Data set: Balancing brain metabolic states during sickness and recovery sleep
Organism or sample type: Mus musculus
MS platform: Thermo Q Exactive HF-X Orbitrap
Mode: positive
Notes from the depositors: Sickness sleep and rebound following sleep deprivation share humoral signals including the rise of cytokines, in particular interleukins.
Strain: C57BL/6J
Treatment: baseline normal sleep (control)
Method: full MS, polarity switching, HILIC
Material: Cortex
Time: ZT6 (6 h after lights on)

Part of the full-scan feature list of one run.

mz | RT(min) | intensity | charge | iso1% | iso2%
212.121 | 2.36 | 2.5e5 | - | - | -
135.102 | 2.38 | 3.4e6 | - | - | -
73.065 | 2.38 | 4.0e5 | - | - | -
181.031 | 2.38 | 2.7e5 | - | - | -
199.056 | 2.39 | 7.3e5 | 1 | 23 | -
98.071 | 2.47 | 2.8e6 | - | - | -
202.203 | 2.47 | 3.3e5 | - | - | -
328.256 | 2.51 | 2.7e5 | - | - | -
419.315 | 2.54 | 2.4e5 | - | - | -
276.196 | 2.56 | 4.6e5 | 1 | 25 | -
544.457 | 2.58 | 1.5e6 | - | - | -
123.044 | 2.58 | 5.5e5 | - | - | -
202.157 | 2.58 | 4.2e5 | - | - | -
124.052 | 2.58 | 4.0e5 | - | - | -
517.429 | 2.60 | 8.0e5 | - | - | -
489.397 | 2.60 | 4.6e5 | - | - | -
135.102 | 2.62 | 3.5e6 | - | - | -
114.102 | 2.64 | 3.8e5 | - | - | -
383.217 | 2.64 | 2.9e5 | - | - | -
365.207 | 2.64 | 2.4e5 | - | - | -
327.253 | 2.66 | 1.3e6 | - | - | -
191.086 | 2.66 | 3.8e5 | - | - | -
180.159 | 2.66 | 3.2e5 | - | - | -
902.816 | 2.67 | 2.7e5 | - | - | -
74.060 | 2.69 | 3.5e6 | - | - | -
99.055 | 2.71 | 5.6e6 | - | - | -
151.098 | 2.71 | 5.3e6 | - | - | -
81.045 | 2.71 | 1.7e6 | - | - | -
204.124 | 2.71 | 8.8e5 | - | - | -
131.082 | 2.71 | 2.9e5 | - | - | -
664.456 | 2.71 | 2.6e5 | - | - | -
202.174 | 2.73 | 1.0e6 | - | - | -
76.039 | 2.73 | 8.6e5 | - | - | -
516.425 | 2.79 | 2.6e6 | - | - | -
136.022 | 2.79 | 1.7e6 | - | - | -
195.123 | 2.79 | 8.6e5 | - | - | -
313.175 | 2.79 | 5.6e5 | - | - | -
241.154 | 2.79 | 5.1e5 | - | - | -
122.096 | 2.79 | 4.8e5 | - | - | -
208.108 | 2.79 | 4.5e5 | - | - | -
202.189 | 2.79 | 4.4e5 | - | - | -
572.488 | 2.79 | 3.4e5 | - | - | -
369.351 | 2.79 | 2.8e5 | - | - | -
272.185 | 2.81 | 3.1e6 | 1 | 15 | -
526.292 | 2.81 | 8.8e5 | - | - | -
545.460 | 2.81 | 5.8e5 | - | - | -
121.086 | 2.81 | 2.5e5 | - | - | -
104.107 | 2.82 | 8.2e5 | - | - | -
156.124 | 2.82 | 6.0e5 | - | - | -
142.061 | 2.82 | 5.1e5 | - | - | -
183.124 | 2.82 | 5.1e5 | - | - | -
150.077 | 2.82 | 2.9e5 | - | - | -
111.092 | 2.84 | 5.6e6 | 1 | 5 | 12
101.035 | 2.84 | 5.5e6 | - | - | -
163.098 | 2.84 | 5.4e6 | 1 | 6 | -
136.087 | 2.84 | 5.2e6 | - | - | -
153.113 | 2.84 | 5.2e6 | - | - | -
87.092 | 2.84 | 5.1e6 | - | - | -
165.113 | 2.84 | 5.0e6 | 1 | 5 | -
84.056 | 2.84 | 4.6e6 | - | - | -
125.090 | 2.84 | 4.6e6 | - | - | -
138.103 | 2.84 | 4.6e6 | - | - | -
149.082 | 2.84 | 4.5e6 | - | - | -
74.060 | 2.84 | 4.5e6 | 1 | 3 | -
113.071 | 2.84 | 4.4e6 | - | - | -
140.082 | 2.84 | 4.2e6 | - | - | -
81.045 | 2.84 | 3.6e6 | - | - | -
178.109 | 2.84 | 3.5e6 | - | - | -
176.093 | 2.84 | 3.4e6 | - | - | -
125.082 | 2.84 | 3.0e6 | - | - | -
190.109 | 2.84 | 3.0e6 | - | - | -
139.098 | 2.84 | 2.8e6 | - | - | -
128.118 | 2.84 | 2.7e6 | - | - | -
109.076 | 2.84 | 2.6e6 | - | - | -
95.060 | 2.84 | 2.4e6 | - | - | -
192.124 | 2.84 | 2.3e6 | - | - | -
99.092 | 2.84 | 2.2e6 | - | - | -
115.050 | 2.84 | 2.2e6 | - | - | -
76.039 | 2.84 | 2.0e6 | - | - | -
123.066 | 2.84 | 1.9e6 | - | - | -
188.093 | 2.84 | 1.9e6 | - | - | -
148.087 | 2.84 | 1.8e6 | - | - | -
164.093 | 2.84 | 1.8e6 | - | - | -
161.082 | 2.84 | 1.8e6 | - | - | -
100.063 | 2.84 | 1.8e6 | - | - | -
115.087 | 2.84 | 1.8e6 | - | - | -
150.103 | 2.84 | 1.7e6 | - | - | -
177.113 | 2.84 | 1.7e6 | - | - | -
85.040 | 2.84 | 1.6e6 | - | - | -
114.103 | 2.84 | 1.6e6 | - | - | -
181.108 | 2.84 | 1.6e6 | - | - | -
103.087 | 2.84 | 1.6e6 | - | - | -
142.097 | 2.84 | 1.6e6 | - | - | -
128.082 | 2.84 | 1.5e6 | - | - | -
167.129 | 2.84 | 1.5e6 | - | - | -
167.093 | 2.84 | 1.5e6 | - | - | -
217.120 | 2.84 | 1.5e6 | - | - | -
179.093 | 2.84 | 1.4e6 | - | - | -
140.118 | 2.84 | 1.4e6 | - | - | -
175.098 | 2.84 | 1.4e6 | - | - | -
204.124 | 2.84 | 1.4e6 | - | - | -
180.124 | 2.84 | 1.4e6 | - | - | -
134.071 | 2.84 | 1.4e6 | - | - | -
152.082 | 2.84 | 1.3e6 | - | - | -
138.066 | 2.84 | 1.3e6 | - | - | -
126.066 | 2.84 | 1.2e6 | - | - | -
107.060 | 2.84 | 1.2e6 | - | - | -
155.129 | 2.84 | 1.2e6 | - | - | -
121.076 | 2.84 | 1.1e6 | - | - | -
152.118 | 2.84 | 1.1e6 | - | - | -
229.119 | 2.84 | 1.1e6 | - | - | -
135.067 | 2.84 | 1.0e6 | - | - | -
179.129 | 2.84 | 9.8e5 | - | - | -
231.135 | 2.84 | 9.4e5 | - | - | -
215.104 | 2.84 | 9.1e5 | - | - | -
206.104 | 2.84 | 9.0e5 | - | - | -
113.107 | 2.84 | 8.5e5 | - | - | -
117.066 | 2.84 | 8.5e5 | - | - | -
189.113 | 2.84 | 7.9e5 | - | - | -
100.087 | 2.84 | 7.9e5 | - | - | -
119.082 | 2.84 | 7.8e5 | - | - | -
144.077 | 2.84 | 7.6e5 | - | - | -
206.140 | 2.84 | 7.5e5 | - | - | -
94.065 | 2.84 | 7.1e5 | - | - | -
216.124 | 2.84 | 6.9e5 | - | - | -
208.119 | 2.84 | 6.9e5 | - | - | -
124.050 | 2.84 | 6.5e5 | - | - | -
102.066 | 2.84 | 6.3e5 | - | - | -
214.109 | 2.84 | 6.2e5 | - | - | -
100.051 | 2.84 | 6.1e5 | - | - | -
86.084 | 2.84 | 5.8e5 | - | - | -
205.120 | 2.84 | 5.6e5 | - | - | -
181.145 | 2.84 | 5.4e5 | - | - | -
166.109 | 2.84 | 5.3e5 | - | - | -
200.093 | 2.84 | 5.3e5 | - | - | -
160.087 | 2.84 | 5.3e5 | - | - | -
191.129 | 2.84 | 5.3e5 | - | - | -
146.071 | 2.84 | 5.2e5 | - | - | -
256.130 | 2.84 | 5.2e5 | - | - | -
218.103 | 2.84 | 5.1e5 | - | - | -
174.077 | 2.84 | 5.1e5 | - | - | -
183.088 | 2.84 | 5.0e5 | - | - | -
141.113 | 2.84 | 4.7e5 | - | - | -
218.140 | 2.84 | 4.6e5 | - | - | -
192.088 | 2.84 | 4.6e5 | - | - | -
123.079 | 2.84 | 4.5e5 | - | - | -
172.072 | 2.84 | 4.5e5 | - | - | -
177.077 | 2.84 | 4.4e5 | - | - | -
71.060 | 2.84 | 4.3e5 | - | - | -
162.077 | 2.84 | 4.3e5 | - | - | -
158.092 | 2.84 | 4.2e5 | - | - | -
247.130 | 2.84 | 4.0e5 | - | - | -
243.135 | 2.84 | 4.0e5 | - | - | -
142.134 | 2.84 | 3.8e5 | - | - | -
144.113 | 2.84 | 3.7e5 | - | - | -
129.066 | 2.84 | 3.6e5 | - | - | -
270.146 | 2.84 | 3.5e5 | - | - | -
133.076 | 2.84 | 3.3e5 | - | - | -
135.092 | 2.84 | 3.3e5 | - | - | -
242.115 | 2.84 | 3.2e5 | - | - | -
99.067 | 2.84 | 2.8e5 | - | - | -
152.093 | 2.84 | 2.8e5 | - | - | -
221.671 | 2.86 | 6.9e5 | - | - | -
502.292 | 2.86 | 3.3e5 | - | - | -
149.117 | 2.88 | 4.3e5 | - | - | -
230.248 | 2.88 | 4.3e5 | - | - | -
132.102 | 2.90 | 4.0e6 | 1 | 6 | -
193.134 | 2.90 | 6.4e5 | - | - | -
156.077 | 2.90 | 5.8e5 | - | - | -
239.148 | 2.90 | 5.5e5 | - | - | -
112.051 | 2.90 | 5.1e5 | - | - | -
168.123 | 2.90 | 5.0e5 | - | - | -
168.113 | 2.90 | 4.9e5 | - | - | -
196.156 | 2.90 | 3.2e5 | - | - | -
137.107 | 2.90 | 2.9e5 | - | - | -
125.096 | 2.90 | 2.9e5 | - | - | -
300.202 | 2.90 | 2.5e5 | - | - | -
151.098 | 2.92 | 5.7e6 | - | - | -
166.097 | 2.92 | 3.4e6 | - | - | -
73.076 | 2.92 | 3.0e6 | - | - | -
207.124 | 2.92 | 1.5e6 | - | - | -
100.076 | 2.92 | 1.2e6 | - | - | -
154.097 | 2.92 | 1.1e6 | - | - | -
127.087 | 2.92 | 1.1e6 | - | - | -
87.055 | 2.92 | 1.0e6 | - | - | -
108.056 | 2.92 | 9.7e5 | - | - | -
89.071 | 2.92 | 9.2e5 | - | - | -
130.097 | 2.92 | 9.0e5 | - | - | -
111.055 | 2.92 | 8.0e5 | - | - | -
169.108 | 2.92 | 6.9e5 | - | - | -
123.092 | 2.92 | 6.8e5 | - | - | -
482.324 | 2.92 | 6.8e5 | - | - | -
129.102 | 2.92 | 5.7e5 | - | - | -
169.145 | 2.92 | 5.6e5 | - | - | -
120.056 | 2.92 | 5.3e5 | - | - | -
125.107 | 2.92 | 4.6e5 | - | - | -
150.066 | 2.92 | 3.9e5 | - | - | -
116.082 | 2.92 | 3.6e5 | - | - | -
137.071 | 2.92 | 3.3e5 | - | - | -
154.134 | 2.92 | 3.3e5 | - | - | -
438.298 | 2.92 | 3.1e5 | - | - | -
121.064 | 2.92 | 2.9e5 | - | - | -
74.096 | 2.92 | 2.9e5 | - | - | -
127.098 | 2.92 | 2.7e5 | - | - | -
210.079 | 2.94 | 4.9e6 | - | - | -
84.056 | 2.94 | 2.6e6 | - | - | -
221.170 | 2.94 | 2.4e6 | - | - | -
400.342 | 2.94 | 2.0e6 | - | - | -
106.086 | 2.94 | 1.7e6 | - | - | -
165.077 | 2.94 | 1.2e6 | - | - | -
230.140 | 2.94 | 1.2e6 | - | - | -
480.308 | 2.94 | 1.1e6 | - | - | -
310.068 | 2.94 | 9.9e5 | - | - | -
426.357 | 2.94 | 8.3e5 | - | - | -
85.064 | 2.94 | 7.3e5 | - | - | -
231.124 | 2.94 | 5.6e5 | - | - | -
256.165 | 2.94 | 4.2e5 | - | - | -
244.130 | 2.94 | 3.7e5 | - | - | -
90.055 | 2.94 | 3.4e5 | - | - | -
232.119 | 2.94 | 3.2e5 | - | - | -
222.135 | 2.94 | 2.9e5 | - | - | -
204.087 | 2.94 | 2.8e5 | - | - | -
145.097 | 2.94 | 2.8e5 | - | - | -
524.371 | 2.96 | 5.7e6 | 1 | 33 | -
361.045 | 2.96 | 4.7e6 | - | - | -
103.095 | 2.96 | 3.5e6 | - | - | -
378.071 | 2.96 | 3.4e6 | - | - | -
310.177 | 2.96 | 3.4e6 | - | - | -
372.310 | 2.96 | 3.2e6 | - | - | -
275.068 | 2.96 | 2.9e6 | - | - | -
146.118 | 2.96 | 2.5e6 | - | - | -
184.170 | 2.96 | 2.4e6 | - | - | -
454.292 | 2.96 | 1.9e6 | - | - | -
176.038 | 2.96 | 1.5e6 | - | - | -
201.347 | 2.96 | 1.5e6 | - | - | -
81.070 | 2.96 | 1.3e6 | - | - | -
574.233 | 2.96 | 1.2e6 | - | - | -
228.123 | 2.96 | 9.8e5 | - | - | -
107.070 | 2.96 | 6.7e5 | - | - | -
134.045 | 2.96 | 5.0e5 | - | - | -
257.150 | 2.96 | 5.0e5 | - | - | -
139.087 | 2.96 | 4.4e5 | - | - | -
153.127 | 2.96 | 4.3e5 | - | - | -
548.202 | 2.97 | 4.6e6 | - | - | -
130.086 | 2.97 | 4.0e6 | - | - | -
219.134 | 2.97 | 3.9e6 | - | - | -
298.097 | 2.97 | 3.5e6 | - | - | -
177.087 | 2.97 | 3.2e6 | - | - | -
80.049 | 2.97 | 2.8e6 | - | - | -
296.099 | 2.97 | 2.7e6 | - | - | -
343.295 | 2.97 | 2.6e6 | - | - | -
440.204 | 2.97 | 2.1e6 | - | - | -
260.160 | 2.97 | 1.6e6 | - | - | -
229.155 | 2.97 | 1.5e6 | - | - | -
302.196 | 2.97 | 1.4e6 | - | - | -
96.044 | 2.97 | 1.4e6 | - | - | -
170.117 | 2.97 | 1.4e6 | - | - | -
147.076 | 2.97 | 1.3e6 | - | - | -
227.103 | 2.97 | 1.3e6 | - | - | -
134.027 | 2.97 | 1.2e6 | - | - | -
147.066 | 2.97 | 1.1e6 | - | - | -
110.060 | 2.97 | 1.0e6 | - | - | -
154.050 | 2.97 | 1.0e6 | - | - | -
472.211 | 2.97 | 1.0e6 | - | - | -
142.122 | 2.97 | 7.5e5 | - | - | -
187.097 | 2.97 | 7.2e5 | - | - | -
118.065 | 2.97 | 7.0e5 | - | - | -
246.187 | 2.97 | 7.0e5 | - | - | -
119.060 | 2.97 | 7.0e5 | - | - | -
72.044 | 2.97 | 7.0e5 | - | - | -
209.103 | 2.97 | 5.7e5 | - | - | -
169.122 | 2.97 | 4.7e5 | - | - | -
102.055 | 2.97 | 4.2e5 | - | - | -
87.044 | 2.97 | 3.7e5 | - | - | -
434.195 | 2.99 | 2.5e6 | - | - | -
159.076 | 2.99 | 2.4e6 | - | - | -
183.042 | 2.99 | 1.9e6 | - | - | -
116.071 | 2.99 | 1.3e6 | - | - | -
193.108 | 2.99 | 9.6e5 | - | - | -
97.040 | 2.99 | 9.3e5 | - | - | -
164.082 | 2.99 | 8.6e5 | - | - | -
245.150 | 2.99 | 8.3e5 | - | - | -
188.128 | 2.99 | 6.3e5 | - | - | -
170.092 | 2.99 | 5.7e5 | - | - | -
199.096 | 2.99 | 3.7e5 | - | - | -
112.076 | 2.99 | 3.1e5 | - | - | -
380.256 | 3.01 | 2.2e6 | 1 | 19 | -
657.234 | 3.01 | 9.0e5 | - | - | -
260.185 | 3.01 | 8.9e5 | - | - | -
264.268 | 3.01 | 8.6e5 | - | - | -
132.065 | 3.01 | 8.0e5 | - | - | -
378.240 | 3.01 | 4.3e5 | - | - | -
383.315 | 3.01 | 3.6e5 | - | - | -
97.065 | 3.01 | 3.0e5 | - | - | -
134.081 | 3.01 | 2.8e5 | - | - | -
194.085 | 3.03 | 5.2e6 | - | - | -
715.471 | 3.03 | 2.7e5 | - | - | -
122.081 | 3.05 | 1.6e6 | - | - | -
250.093 | 3.05 | 1.1e6 | - | - | -
240.071 | 3.05 | 3.9e5 | - | - | -
196.118 | 3.07 | 1.2e6 | - | - | -
181.026 | 3.07 | 2.8e5 | - | - | -
285.298 | 3.10 | 3.0e5 | - | - | -
220.111 | 3.12 | 3.5e5 | - | - | -
242.100 | 3.14 | 3.5e5 | - | - | -
112.087 | 3.16 | 1.2e6 | - | - | -
85.076 | 3.16 | 1.2e6 | - | - | -
110.071 | 3.16 | 9.4e5 | - | - | -
97.076 | 3.16 | 6.4e5 | - | - | -
137.082 | 3.16 | 4.4e5 | - | - | -
111.092 | 3.16 | 4.4e5 | - | - | -
171.149 | 3.16 | 3.7e5 | - | - | -
246.114 | 3.16 | 2.9e5 | - | - | -
572.488 | 3.16 | 2.8e5 | - | - | -
194.085 | 3.18 | 4.7e6 | - | - | -
135.102 | 3.18 | 3.5e6 | - | - | -
202.107 | 3.18 | 1.6e6 | - | - | -
184.097 | 3.18 | 8.3e5 | - | - | -
202.203 | 3.18 | 3.0e5 | - | - | -
167.107 | 3.18 | 2.6e5 | - | - | -
212.090 | 3.20 | 5.5e5 | - | - | -
126.022 | 3.22 | 4.1e5 | - | - | -
213.095 | 3.22 | 3.5e5 | - | - | -
220.123 | 3.22 | 3.2e5 | - | - | -
85.076 | 3.24 | 2.4e6 | - | - | -
103.087 | 3.24 | 6.7e5 | - | - | -
168.032 | 3.24 | 5.2e5 | - | - | -
372.186 | 3.31 | 7.8e5 | 1 | 14 | -
377.141 | 3.31 | 2.5e5 | - | - | -
239.139 | 3.33 | 4.2e6 | - | - | -
337.149 | 3.33 | 3.9e6 | 1 | 15 | -
355.159 | 3.33 | 2.9e6 | 1 | 13 | -
219.086 | 3.33 | 1.5e6 | - | - | -
423.182 | 3.33 | 6.5e5 | 1 | 15 | -
356.287 | 3.33 | 2.9e5 | - | - | -
246.170 | 3.35 | 1.5e6 | 1 | 9 | -
363.145 | 3.35 | 2.9e5 | - | - | -
99.044 | 3.37 | 2.5e5 | - | - | -
118.086 | 3.40 | 5.7e6 | - | - | -
194.085 | 3.40 | 4.6e6 | - | - | -
152.128 | 3.40 | 1.8e6 | - | - | -
171.076 | 3.40 | 5.2e5 | - | - | -
315.158 | 3.40 | 3.0e5 | - | - | -
113.034 | 3.42 | 8.2e5 | - | - | -
150.112 | 3.46 | 6.0e5 | - | - | -
239.139 | 3.48 | 4.5e6 | - | - | -
85.076 | 3.50 | 2.4e6 | - | - | -
110.071 | 3.50 | 5.6e5 | - | - | -
212.102 | 3.50 | 3.5e5 | - | - | -
135.102 | 3.52 | 3.3e6 | - | - | -
172.206 | 3.52 | 7.4e5 | - | - | -
326.378 | 3.54 | 1.2e6 | 1 | 23 | -
190.050 | 3.54 | 6.2e5 | - | - | -
268.104 | 3.55 | 3.8e6 | - | - | -
144.066 | 3.57 | 5.6e5 | - | - | -
162.076 | 3.59 | 7.0e5 | - | - | -
212.121 | 3.61 | 2.9e5 | - | - | -
134.118 | 3.63 | 4.8e5 | - | - | -
212.069 | 3.65 | 3.5e5 | - | - | -
180.032 | 3.67 | 9.3e5 | - | - | -
85.076 | 3.69 | 1.9e6 | - | - | -
103.087 | 3.69 | 5.4e5 | - | - | -
112.051 | 3.69 | 4.3e5 | - | - | -
126.103 | 3.69 | 4.1e5 | - | - | -
81.045 | 3.69 | 3.2e5 | - | - | -
253.128 | 3.70 | 3.1e5 | - | - | -
245.149 | 3.72 | 4.2e5 | - | - | -
212.090 | 3.76 | 4.2e5 | - | - | -
135.102 | 3.80 | 3.2e6 | - | - | -
132.065 | 3.80 | 5.6e5 | - | - | -
125.096 | 3.82 | 3.3e5 | - | - | -
98.071 | 3.84 | 1.3e6 | - | - | -
112.087 | 3.84 | 8.3e5 | - | - | -
110.071 | 3.84 | 6.5e5 | - | - | -
233.157 | 3.84 | 4.6e5 | - | - | -
141.066 | 3.85 | 2.5e6 | - | - | -
85.076 | 3.85 | 1.4e6 | - | - | -
239.139 | 3.87 | 4.0e6 | - | - | -
241.058 | 3.87 | 3.0e5 | - | - | -
232.154 | 3.89 | 5.1e6 | - | - | -
135.102 | 3.89 | 3.5e6 | - | - | -
67.025 | 3.91 | 2.0e6 | - | - | -
114.055 | 3.91 | 5.7e5 | - | - | -
159.076 | 3.91 | 3.1e5 | - | - | -
194.085 | 3.93 | 4.9e6 | - | - | -
125.071 | 3.93 | 4.2e6 | - | - | -
269.101 | 3.93 | 3.4e6 | - | - | -
268.093 | 3.93 | 1.7e6 | - | - | -
95.060 | 3.93 | 5.5e5 | - | - | -
141.066 | 3.95 | 4.0e6 | 1 | 5 | -
139.050 | 3.95 | 1.2e6 | - | - | -
419.131 | 3.95 | 9.7e5 | - | - | -
73.065 | 3.95 | 4.1e5 | - | - | -
401.120 | 3.95 | 3.9e5 | - | - | -
268.141 | 3.97 | 1.5e6 | - | - | -
268.069 | 3.99 | 2.1e6 | - | - | -
136.058 | 3.99 | 5.1e5 | - | - | -
107.085 | 3.99 | 3.8e5 | - | - | -
136.076 | 3.99 | 3.0e5 | - | - | -
67.275 | 4.01 | 4.8e5 | - | - | -
